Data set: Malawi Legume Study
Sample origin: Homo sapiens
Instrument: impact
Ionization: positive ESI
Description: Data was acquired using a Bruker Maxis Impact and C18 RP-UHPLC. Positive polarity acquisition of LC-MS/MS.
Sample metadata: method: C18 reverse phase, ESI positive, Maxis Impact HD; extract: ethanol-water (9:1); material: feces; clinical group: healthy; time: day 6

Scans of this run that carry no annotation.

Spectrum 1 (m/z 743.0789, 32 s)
- big peaks [30-100%]: 644.0120
- mid-size peaks [5-30%]: 122.0567; 645.0324; 643.9174
- small peaks [0-5%]: 186.9651; 646.0269; 505.2916; 466.8893; 322.8698; 618.7780; 688.6379; 740.9656; 453.4821; 510.7862; 507.6783; 562.7374; 706.0632; 723.9762

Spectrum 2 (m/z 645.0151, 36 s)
- big peaks [30-100%]: 645.0075
- mid-size peaks [5-30%]: 495.4727; 320.8346; 628.2139; 239.0357; 441.7978; 622.0289; 508.6703; 548.0343; 441.0800; 298.8666; 282.0251; 394.4021; 506.0173; 596.4778; 203.9963; 157.0074; 337.1004

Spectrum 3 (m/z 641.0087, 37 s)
- big peaks [30-100%]: 641.0001; 602.0299
- mid-size peaks [5-30%]: 582.0129; 532.7918; 542.0201; 503.0053; 368.9526; 483.8395; 331.9514; 330.0100; 350.4019; 592.0602; 177.0633; 440.8374; 535.1269; 622.0437; 247.8752; 288.9945

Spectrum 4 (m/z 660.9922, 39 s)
- big peaks [30-100%]: 136.0609; 428.0260; 460.9705; 558.4454; 384.8826; 420.8875; 314.9878; 660.9841; 123.0547; 300.9286; 168.8965; 349.0074; 219.0225; 542.0954; 378.4090; 207.9906; 437.1629; 526.7419

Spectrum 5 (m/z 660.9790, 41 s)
- big peaks [30-100%]: 136.0623; 524.0782; 622.0299; 269.0323
- mid-size peaks [5-30%]: 361.1163; 307.8204; 464.9622; 566.9519; 626.9171; 529.1693; 442.4399; 660.9741; 290.9217; 397.2297; 249.0709; 517.3318; 594.1899; 625.1430

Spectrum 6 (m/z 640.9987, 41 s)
- big peaks [30-100%]: 641.0009; 602.0206
- mid-size peaks [5-30%]: 444.9169; 113.9818; 287.9537; 290.0798; 304.9756; 85.0906; 227.9235; 173.0672; 582.0085; 183.9576; 384.7400; 182.9701; 208.9883; 412.9002; 361.8020; 560.8322

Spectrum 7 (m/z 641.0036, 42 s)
- big peaks [30-100%]: 641.0046; 602.0272; 455.9918; 562.0181
- mid-size peaks [5-30%]: 492.8720; 541.9932; 185.9427; 204.9800; 256.9049; 228.9306; 538.0131; 337.1599; 452.9489; 582.0099; 250.9763; 270.9402; 622.0369; 473.4562

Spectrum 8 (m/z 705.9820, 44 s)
- big peaks [30-100%]: 644.0098
- mid-size peaks [5-30%]: 705.9724; 645.0238; 657.9752; 314.8948; 377.9275; 602.0109; 344.9390; 663.9889; 290.9413; 492.2908; 652.8544; 89.1079; 332.9402; 454.9726; 465.5367; 393.1349; 448.9695

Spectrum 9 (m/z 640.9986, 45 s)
- big peaks [30-100%]: 641.0032; 602.0189
- mid-size peaks [5-30%]: 510.3877; 251.0497; 601.8436; 514.1364; 391.9756; 444.9910; 542.0042; 313.0813; 518.0068; 264.1114; 392.4608; 230.8313; 378.9759; 285.9382; 529.0768; 565.8000

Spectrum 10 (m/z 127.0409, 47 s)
- big peaks [30-100%]: 127.0390
- mid-size peaks [5-30%]: 84.9593; 97.0307; 102.9696
- small peaks [0-5%]: 110.0258; 120.9603

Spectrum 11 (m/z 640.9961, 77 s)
- big peaks [30-100%]: 640.9966; 602.0244
- mid-size peaks [5-30%]: 582.0140; 603.0390; 622.0264; 563.6228; 191.9598; 624.8521; 436.4418; 510.9889; 455.9953; 190.9752; 408.9129; 208.8593; 435.0082; 569.3001; 600.7126; 156.1190

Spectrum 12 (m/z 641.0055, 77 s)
- big peaks [30-100%]: 602.0181; 641.0009; 542.0069; 129.9623; 123.9951; 562.0197
- mid-size peaks [5-30%]: 413.9742; 208.9052; 292.9889; 231.0518; 247.9352; 291.9366; 597.3985; 500.1974; 521.9277; 603.0338; 207.9556; 338.0035

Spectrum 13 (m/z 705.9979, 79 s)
- big peaks [30-100%]: 644.0087
- mid-size peaks [5-30%]: 645.0176; 602.0227; 248.9765; 643.9565; 342.0235
- small peaks [0-5%]: 385.0225; 490.9059; 496.9703; 568.1154; 623.0219; 83.0230; 330.3133; 479.9865; 507.8098; 604.3721; 622.0068; 89.1038

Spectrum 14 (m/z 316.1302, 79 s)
- big peaks [30-100%]: 149.0598
- mid-size peaks [5-30%]: 150.0621; 105.0286; 220.9048; 298.0258; 178.0132; 250.9796; 229.0695; 252.0341; 150.0406; 288.9245; 314.0557; 173.0184; 314.2163; 116.0700; 268.1587; 295.0035
- small peaks [0-5%]: 102.0606

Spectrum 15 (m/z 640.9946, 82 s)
- big peaks [30-100%]: 602.0237
- mid-size peaks [5-30%]: 641.0029; 455.9825; 582.0193; 603.0307; 248.9144; 539.0033; 562.0007; 246.9115; 285.0658; 364.9594; 384.9679; 394.9567; 467.2873; 637.9962; 491.0140; 554.0681; 361.0481

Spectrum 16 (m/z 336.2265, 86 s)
- big peaks [30-100%]: 336.2256; 206.1195
- mid-size peaks [5-30%]: 185.0476; 207.1239; 240.0515; 255.2452; 245.0394; 182.0354; 333.8112; 225.9978; 184.9956; 286.0601; 227.0174; 107.0451; 189.0312; 289.1180; 310.9000; 311.0625

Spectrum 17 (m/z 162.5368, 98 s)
- big peaks [30-100%]: 144.0450; 116.0493; 117.0529; 139.9813
- mid-size peaks [5-30%]: 119.0459; 119.0013; 142.0160; 119.9729; 148.0073; 108.9582; 134.0588

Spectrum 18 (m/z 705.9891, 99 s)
- big peaks [30-100%]: 644.0098
- mid-size peaks [5-30%]: 705.9806; 645.0073; 273.0245; 498.0020; 644.9608; 534.5320; 424.4359; 652.5303; 472.9580; 645.4182; 690.1442; 414.4986; 202.0191; 415.9545; 485.5385; 247.9919; 300.0043

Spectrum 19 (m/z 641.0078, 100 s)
- big peaks [30-100%]: 640.9985
- mid-size peaks [5-30%]: 265.9557; 336.8913; 448.9807; 266.9892; 622.0355; 602.0232; 220.0287; 395.8760; 244.9252; 501.0125; 564.0165; 579.9203; 277.9295; 473.9135; 622.1952; 185.9769; 445.1234

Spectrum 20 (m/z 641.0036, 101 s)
- big peaks [30-100%]: 641.0012; 602.0275
- mid-size peaks [5-30%]: 457.5369; 210.9225; 560.9440; 571.8740; 596.0507; 349.8634; 376.3950; 436.9513; 487.3943; 601.7440; 316.9080; 511.5065; 539.0327; 488.9870; 498.9935; 372.8492

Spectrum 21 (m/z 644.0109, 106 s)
- big peaks [30-100%]: 644.0092
- mid-size peaks [5-30%]: 641.0083; 602.0255
- small peaks [0-5%]: 313.9450; 582.0132; 641.4946; 637.9656; 603.0276; 509.7890; 430.9517; 472.1057; 549.4019; 425.8380; 437.5288; 561.9991; 509.2173; 561.1997; 604.4639

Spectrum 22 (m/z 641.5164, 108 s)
- big peaks [30-100%]: 602.0201; 582.0048; 541.0612
- mid-size peaks [5-30%]: 487.9060; 637.9808; 535.4059; 571.4443; 204.9775; 396.0337; 415.9289; 347.0340; 436.9382; 438.4829; 448.9318; 474.0383; 352.9415; 448.4169; 539.0169

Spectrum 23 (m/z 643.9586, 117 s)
- big peaks [30-100%]: 641.0043; 602.0320; 641.5152
- mid-size peaks [5-30%]: 527.8253; 603.0498; 640.9296; 601.2172; 281.0916; 331.1022; 264.2711; 301.9960; 432.9184; 139.9988; 269.0993; 319.1237; 430.1747; 538.2385; 539.9900

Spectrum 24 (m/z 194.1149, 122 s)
- big peaks [30-100%]: 194.1185
- mid-size peaks [5-30%]: 135.0395; 152.0238; 95.0353; 107.9583; 141.9712; 161.0565; 108.0547; 159.0861; 125.0380; 178.0828; 169.9750
- small peaks [0-5%]: 190.9551

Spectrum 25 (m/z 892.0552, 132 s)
- big peaks [30-100%]: 622.0312; 271.0292
- mid-size peaks [5-30%]: 623.0259; 156.0107; 272.0364; 314.9907; 373.9655; 624.0365
- small peaks [0-5%]: 409.9918; 529.0029; 620.6431; 349.8822; 349.9606; 514.7824; 308.9821; 325.1446; 413.9759; 540.0017

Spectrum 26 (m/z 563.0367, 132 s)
- big peaks [30-100%]: 293.0146
- mid-size peaks [5-30%]: 295.0108; 294.0194; 271.0186; 323.1016; 207.0765; 501.9841; 363.0305
- small peaks [0-5%]: 252.0570; 158.0076; 156.0096; 249.1633; 287.0273; 247.7643; 473.1057; 251.0188; 308.1795; 311.0208

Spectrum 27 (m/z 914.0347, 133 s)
- big peaks [30-100%]: 293.0140
- mid-size peaks [5-30%]: 644.0183; 294.0135; 570.9393; 451.4839; 295.0120; 530.5371; 243.2569; 513.0099; 544.9147; 839.0717; 413.8811; 311.0252; 604.6252; 474.0834; 547.5667; 109.0274; 271.0375

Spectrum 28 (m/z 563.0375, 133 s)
- big peaks [30-100%]: 293.0149
- mid-size peaks [5-30%]: 294.0199; 311.0222; 156.0129; 295.0129; 271.0334; 273.0276
- small peaks [0-5%]: 125.0239; 495.0413; 324.0420; 344.9933; 362.0519; 393.0881; 517.4885; 192.9466; 252.1048; 413.8898; 167.0706

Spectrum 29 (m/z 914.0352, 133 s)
- big peaks [30-100%]: 293.0147; 644.0084
- mid-size peaks [5-30%]: 295.0084; 311.0241; 622.0465; 294.0257; 271.0308; 312.0169; 654.5309; 627.2157; 627.5755; 838.9714; 251.9243; 475.4857; 500.9343; 697.8723; 341.2154; 295.1151

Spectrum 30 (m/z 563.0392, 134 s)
- big peaks [30-100%]: 293.0135
- mid-size peaks [5-30%]: 295.0078; 294.0201; 311.0290; 437.4626; 250.0233; 491.3402; 272.0092; 399.1215; 296.0227; 455.1305; 410.9423
- small peaks [0-5%]: 353.2481; 476.8769; 491.4967; 328.0882; 328.9821; 384.1555

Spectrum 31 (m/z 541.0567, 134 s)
- big peaks [30-100%]: 271.0323; 156.0121
- mid-size peaks [5-30%]: 272.0322; 273.0266; 293.0164; 247.0862; 287.9390; 480.1142; 289.9835; 443.3597; 456.9786; 519.9580; 92.0489; 344.9428; 108.0443; 333.0734; 239.0436; 266.0375

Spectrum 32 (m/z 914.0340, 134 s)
- big peaks [30-100%]: 293.0138
- mid-size peaks [5-30%]: 294.0097; 575.5578; 587.0510; 622.0244; 777.1152; 311.0394; 144.0698; 779.3137; 601.9490; 374.1027; 644.0255; 761.9391; 524.9158; 638.0950; 645.0230; 718.2850; 856.8931

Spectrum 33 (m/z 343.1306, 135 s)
- big peaks [30-100%]: 343.1329
- mid-size peaks [5-30%]: 215.0643; 163.0771; 105.0735; 136.0792; 143.9899; 323.1972; 143.1166; 102.0425; 269.1726; 227.1715; 105.0328; 313.2000; 201.1360; 99.0424; 158.9308; 213.0552; 235.0660

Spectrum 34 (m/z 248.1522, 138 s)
- big peaks [30-100%]: 248.1535; 225.0904; 229.2030
- mid-size peaks [5-30%]: 155.1179; 226.0921; 227.1441; 112.1131; 129.1377; 120.0583; 230.2022; 107.0463; 163.0352; 84.0806; 211.1114
- small peaks [0-5%]: 197.1265; 181.0636; 195.0762; 239.1062

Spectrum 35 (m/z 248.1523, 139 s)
- big peaks [30-100%]: 248.1527; 225.0906; 229.2008
- mid-size peaks [5-30%]: 155.1184; 226.0931; 210.0705; 240.1384; 112.1102; 119.0485; 227.1480; 131.0507; 212.1735; 129.1365
- small peaks [0-5%]: 120.0569; 178.0738; 230.2040; 240.1147; 203.2211

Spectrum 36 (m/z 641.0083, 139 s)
- big peaks [30-100%]: 641.0055; 518.0008
- mid-size peaks [5-30%]: 497.9995; 602.0056; 457.9860; 459.1382; 584.4005; 289.9294; 446.8857; 125.0293; 607.2342; 275.0849; 413.0763; 537.1382; 591.4923; 473.5559; 502.9998; 518.9005

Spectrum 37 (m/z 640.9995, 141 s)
- big peaks [30-100%]: 640.9990; 602.0201
- mid-size peaks [5-30%]: 320.6624; 621.9827; 494.4839; 522.1378; 440.2038; 466.2805; 456.9841; 251.1260; 337.1128; 619.9826; 417.9783; 443.0432; 622.9943; 305.0069; 306.9257; 435.9583

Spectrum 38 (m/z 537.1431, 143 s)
- big peaks [30-100%]: 241.0382; 223.0279; 371.0791; 389.0905; 259.0504
- mid-size peaks [5-30%]: 390.0873; 242.0438; 187.0106; 372.0849; 205.0177; 241.3022; 263.1075; 177.0616; 209.0045; 298.9801; 151.0071; 364.8816; 370.0932

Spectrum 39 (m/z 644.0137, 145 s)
- big peaks [30-100%]: 644.0099
- mid-size peaks [5-30%]: 641.0065
- small peaks [0-5%]: 602.0236; 641.5076; 305.0486; 325.0793; 641.9819; 538.6637; 541.9858; 639.2065; 356.9322; 599.9398; 604.0212; 245.0753; 392.1367; 458.0075; 511.0716; 475.5308

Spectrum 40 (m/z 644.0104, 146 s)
- big peaks [30-100%]: 644.0105
- mid-size peaks [5-30%]: 641.0065; 602.0192; 284.9584; 286.1445; 541.9996; 456.0028
- small peaks [0-5%]: 455.9097; 559.5338; 332.9991; 322.9916; 213.0102; 381.0494; 489.5772; 329.9532; 416.8320; 348.0982; 506.0372

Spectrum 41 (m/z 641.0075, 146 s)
- big peaks [30-100%]: 602.0200
- mid-size peaks [5-30%]: 496.0058; 247.9304; 267.9440; 336.9549; 254.9262; 534.9507; 236.9312; 452.3099; 286.1867; 303.0890; 244.0851; 433.4405; 599.9253; 453.1132; 579.2933; 409.0714; 514.3703

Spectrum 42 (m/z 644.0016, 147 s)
- big peaks [30-100%]: 602.0264; 641.0121; 226.9579; 459.1007
- mid-size peaks [5-30%]: 641.4988; 261.0653; 337.1993; 435.9708; 519.9456; 266.1168; 622.0285; 267.9535; 594.0024; 179.0123; 255.0388; 276.0384; 372.9747; 246.1074

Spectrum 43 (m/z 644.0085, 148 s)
- big peaks [30-100%]: 644.0118
- mid-size peaks [5-30%]: 641.0042; 603.0354; 455.9764; 603.5304; 602.0255; 451.1623; 117.9983; 233.0672; 510.4924; 432.9099; 475.1785; 503.1919; 625.2936; 537.4668
- small peaks [0-5%]: 468.1744; 518.9805; 641.9977

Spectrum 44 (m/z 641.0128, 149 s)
- big peaks [30-100%]: 641.0069
- mid-size peaks [5-30%]: 522.9031; 414.0045; 582.0140; 194.0558; 562.0241; 560.3580; 557.0132; 602.8492; 483.0253; 602.0298; 338.7902; 354.0831; 426.0077; 477.9788; 602.0042; 252.9500; 268.9796

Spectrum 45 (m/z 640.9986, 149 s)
- big peaks [30-100%]: 641.0060; 602.0146
- mid-size peaks [5-30%]: 621.0862; 411.9115; 441.5310; 361.9168; 127.0545; 529.3179; 168.0038; 394.8632; 233.8871; 414.0811; 416.8792; 308.0124; 395.1291; 464.0825; 207.9516; 435.9934

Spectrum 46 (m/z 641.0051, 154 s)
- big peaks [30-100%]: 641.0059; 602.0262
- mid-size peaks [5-30%]: 603.0101; 246.9280; 622.0400; 379.0976; 458.9583; 157.1334; 260.1028; 265.9463; 351.9915; 212.9156; 238.9288; 188.9893; 225.9662; 291.0445; 459.9572; 590.0940

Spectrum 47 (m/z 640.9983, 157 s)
- big peaks [30-100%]: 602.0283
- mid-size peaks [5-30%]: 316.9847; 331.9605; 423.0175; 521.9918; 269.9009; 387.1122; 396.9308; 393.9762; 426.9308; 570.2415; 171.9494; 271.0569; 408.9412; 582.0076; 275.9960; 323.8371; 333.0671

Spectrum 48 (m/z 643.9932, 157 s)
- big peaks [30-100%]: 640.9980; 602.0194; 601.9700
- mid-size peaks [5-30%]: 504.9218; 305.1932; 641.9964; 300.9666; 398.9717; 352.3286; 429.0522; 641.5069; 477.9866; 640.8334; 203.8504; 283.0382; 309.9490; 435.0955; 580.9495

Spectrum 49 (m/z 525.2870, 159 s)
- big peaks [30-100%]: 525.2837
- mid-size peaks [5-30%]: 363.1319; 360.8968; 205.1082; 327.0382; 396.0395; 201.9863; 403.0254; 459.7518; 503.6782; 136.0715; 422.9578; 147.0474; 161.0496; 319.1013; 424.6647; 276.9964; 137.0825

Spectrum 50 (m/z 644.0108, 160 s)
- big peaks [30-100%]: 644.0093
- mid-size peaks [5-30%]: 641.0138; 518.0005
- small peaks [0-5%]: 382.9449; 641.9969; 567.8135; 245.0262; 341.2235; 362.9810; 458.4589; 525.5492; 622.0303; 636.6871; 129.1266; 202.0558; 343.1405; 125.9922; 344.1607

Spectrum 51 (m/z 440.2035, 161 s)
- big peaks [30-100%]: 206.1178; 147.0441; 294.2166
- mid-size peaks [5-30%]: 277.1911; 295.2133; 223.1419; 423.2247; 218.1164; 207.1205; 148.0472; 276.2092; 119.0491; 205.1356
- small peaks [0-5%]: 278.1998; 224.1516; 276.1826; 155.1169; 369.1743

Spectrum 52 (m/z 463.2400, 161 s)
- big peaks [30-100%]: 463.2392; 235.1144; 263.1458
- mid-size peaks [5-30%]: 225.0982; 363.9669; 239.0855; 391.1145; 206.0040; 323.0080; 381.0283; 414.1062; 188.0327; 322.0273; 137.0776; 361.2003; 113.0749; 151.9782; 254.1414

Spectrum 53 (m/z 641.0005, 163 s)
- big peaks [30-100%]: 641.0024; 602.0106
- mid-size peaks [5-30%]: 412.1544; 337.9745; 602.5492; 334.9186; 206.9761; 479.1846; 132.0796; 187.1475; 281.0945; 639.3054; 213.1235; 321.9893; 395.3813; 575.9692; 257.2273; 363.0417

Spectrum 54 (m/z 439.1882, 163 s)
- big peaks [30-100%]: 439.1838; 292.2053; 256.0576; 147.0455
- mid-size peaks [5-30%]: 119.0499; 204.1034; 323.0942; 275.1754; 245.1514; 205.1343; 294.2253; 205.1023; 415.0392; 309.1134; 235.0135; 298.1330; 368.8499; 421.4609

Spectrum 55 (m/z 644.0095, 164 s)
- big peaks [30-100%]: 644.0110
- mid-size peaks [5-30%]: 641.0013; 602.0249; 603.0314; 181.1027; 296.9413; 345.9268; 600.3763; 274.1066; 566.4993; 614.0322; 565.9896; 181.0215; 215.1350; 229.1513; 396.3106; 641.6807; 279.0532

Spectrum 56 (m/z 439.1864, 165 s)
- big peaks [30-100%]: 439.1830; 201.0575; 256.0602
- mid-size peaks [5-30%]: 422.1590; 298.1077; 323.0956; 147.0479; 263.0681; 280.0803; 206.1157; 248.0421; 399.0481; 265.0844; 390.0489; 293.0789; 130.0404; 395.1465; 437.2432

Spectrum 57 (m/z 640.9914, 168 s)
- big peaks [30-100%]: 602.0206; 537.9142; 582.0354; 392.2743; 569.1364; 494.8834; 309.0829; 358.2659; 603.0265; 202.0587; 456.8789; 308.9620; 327.9668
- mid-size peaks [5-30%]: 637.9576; 437.5227; 309.2820; 382.0848; 540.0078

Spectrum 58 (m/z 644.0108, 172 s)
- big peaks [30-100%]: 644.0071
- mid-size peaks [5-30%]: 641.0043; 602.0264; 641.4995; 641.9989
- small peaks [0-5%]: 641.1633; 287.9521; 323.0528; 430.9270; 314.9461; 535.6816; 590.2410; 641.2296; 419.8411; 557.0349; 505.0069; 243.1361; 393.9712

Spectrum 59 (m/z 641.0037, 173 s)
- big peaks [30-100%]: 602.0198; 640.9991; 326.3120; 496.3961; 603.0201; 345.9549; 588.1426
- mid-size peaks [5-30%]: 383.9458; 582.0125; 305.0421; 207.9539; 402.0214; 462.0600; 488.3677; 437.3809; 457.0799; 408.2079; 518.0016

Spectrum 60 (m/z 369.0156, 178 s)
- big peaks [30-100%]: 297.9972; 348.0092; 247.0903; 120.0824; 360.0043; 331.1867; 300.3055; 349.1880; 245.9362; 219.0996; 147.1149; 329.9061; 229.8058; 167.9476; 293.1227; 358.0086; 365.8831; 246.1292

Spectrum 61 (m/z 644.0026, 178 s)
- big peaks [30-100%]: 641.0111; 641.4986; 602.0372; 303.6756
- mid-size peaks [5-30%]: 216.0847; 232.0332; 540.7218; 604.9114; 450.9179; 302.9758; 371.6697; 240.9854; 325.3914; 506.3800; 476.7355; 277.0910; 287.9281; 429.9085

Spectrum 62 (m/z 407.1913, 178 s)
- big peaks [30-100%]: 407.1918
- mid-size peaks [5-30%]: 343.1202; 120.0785; 140.0676; 289.2186; 225.0253; 173.0162; 339.2208; 389.2619; 367.2317; 370.1223; 113.0617; 254.9155; 346.2171; 86.0966; 181.0300; 197.0084; 233.0612

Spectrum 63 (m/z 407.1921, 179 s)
- big peaks [30-100%]: 407.1936
- mid-size peaks [5-30%]: 337.1025; 297.9325; 381.8351; 405.1413; 377.0309; 299.9344; 317.0459; 323.9553; 387.1828; 284.0613; 363.2535; 381.9994; 404.0014; 357.0468; 228.9810; 340.7301; 220.9267

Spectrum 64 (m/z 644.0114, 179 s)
- big peaks [30-100%]: 644.0134
- mid-size peaks [5-30%]: 641.0042; 622.0346; 602.0201; 641.4986; 375.9483; 620.2169; 552.0475; 597.9520; 262.0586; 163.0814; 371.9368; 508.7138; 580.5731
- small peaks [0-5%]: 276.9389; 243.9186; 167.0109; 462.8723

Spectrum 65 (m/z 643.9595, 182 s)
- big peaks [30-100%]: 602.0220; 640.9869; 349.1787; 572.2000; 398.4157; 371.0474; 443.2815; 641.5088; 608.2615
- mid-size peaks [5-30%]: 290.9184; 351.9556; 291.9087; 567.4256; 196.1084; 570.5749; 339.2069; 365.0588; 631.5989

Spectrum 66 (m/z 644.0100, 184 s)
- big peaks [30-100%]: 644.0109
- mid-size peaks [5-30%]: 641.0136; 602.0160
- small peaks [0-5%]: 641.4928; 299.0873; 539.5480; 560.9701; 259.9622; 267.9648; 462.9249; 525.7505; 493.5023; 619.1152; 599.9482; 619.2431; 641.9925; 642.2343; 507.0112

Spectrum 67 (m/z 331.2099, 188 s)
- big peaks [30-100%]: 331.2089
- mid-size peaks [5-30%]: 329.1913; 149.0576; 311.1508; 303.1293; 208.0264; 196.1766; 202.8683; 263.0844
- small peaks [0-5%]: 97.0617; 99.9860; 135.1160; 271.1569; 195.0729; 219.0732; 220.0343; 232.9683; 110.9703

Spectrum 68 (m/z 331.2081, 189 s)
- big peaks [30-100%]: 331.2101
- mid-size peaks [5-30%]: 149.0615; 329.1932
- small peaks [0-5%]: 137.0012; 308.1844; 326.9919; 151.1196; 219.0827; 321.0253; 242.9827; 166.0901; 269.1899; 328.0328; 245.0712; 297.2225; 297.9433; 85.0690; 137.0950

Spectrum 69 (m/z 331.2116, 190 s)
- big peaks [30-100%]: 331.2080
- mid-size peaks [5-30%]: 149.0609; 329.1967; 94.0644
- small peaks [0-5%]: 150.0308; 207.0006; 79.0519; 223.0819; 229.0410; 189.0595; 270.9466; 267.1231; 146.0452; 124.0749; 200.1153; 253.0884; 275.0971; 315.2098

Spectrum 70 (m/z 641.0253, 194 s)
- big peaks [30-100%]: 602.0242; 125.9916; 457.3145; 187.9527; 192.1634; 290.9974
- mid-size peaks [5-30%]: 136.0733; 462.3687; 178.0146; 435.9771; 449.0671; 381.1211; 524.8763; 129.8753; 274.9417; 378.2023; 129.1082; 196.9086

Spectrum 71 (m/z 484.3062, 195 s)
- big peaks [30-100%]: 484.3035
- mid-size peaks [5-30%]: 370.0525; 482.2846; 295.9702; 438.2987; 171.0857; 319.9961; 140.0659; 315.0246; 349.0826; 385.2226; 238.9110; 328.9897; 439.5118; 481.7169; 421.2985; 473.6809; 226.1177

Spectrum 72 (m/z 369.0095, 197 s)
- big peaks [30-100%]: 339.0021; 349.0056; 367.1754; 367.2049; 359.9844; 247.9285; 360.0105; 248.9125; 254.9235; 290.7561; 109.1041; 338.7519; 218.1470; 357.9987; 245.9432; 350.0133; 360.2496; 348.0129

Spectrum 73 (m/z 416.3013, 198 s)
- big peaks [30-100%]: 416.3024
- mid-size peaks [5-30%]: 359.9382; 267.0486; 361.9957; 345.0793; 247.0183; 161.0072; 193.0479; 301.0034; 305.0979; 124.9807; 197.1338; 339.2203; 397.1460; 120.0819; 205.9933; 227.1807; 227.8948

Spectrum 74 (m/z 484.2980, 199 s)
- big peaks [30-100%]: 484.3040
- mid-size peaks [5-30%]: 438.2900; 440.9586; 439.3000; 237.1005; 215.1523; 458.9822; 481.1865; 211.1514; 263.1394; 138.0866; 124.0596; 286.0769; 295.9009; 304.9771; 460.1333; 326.0815; 426.8413
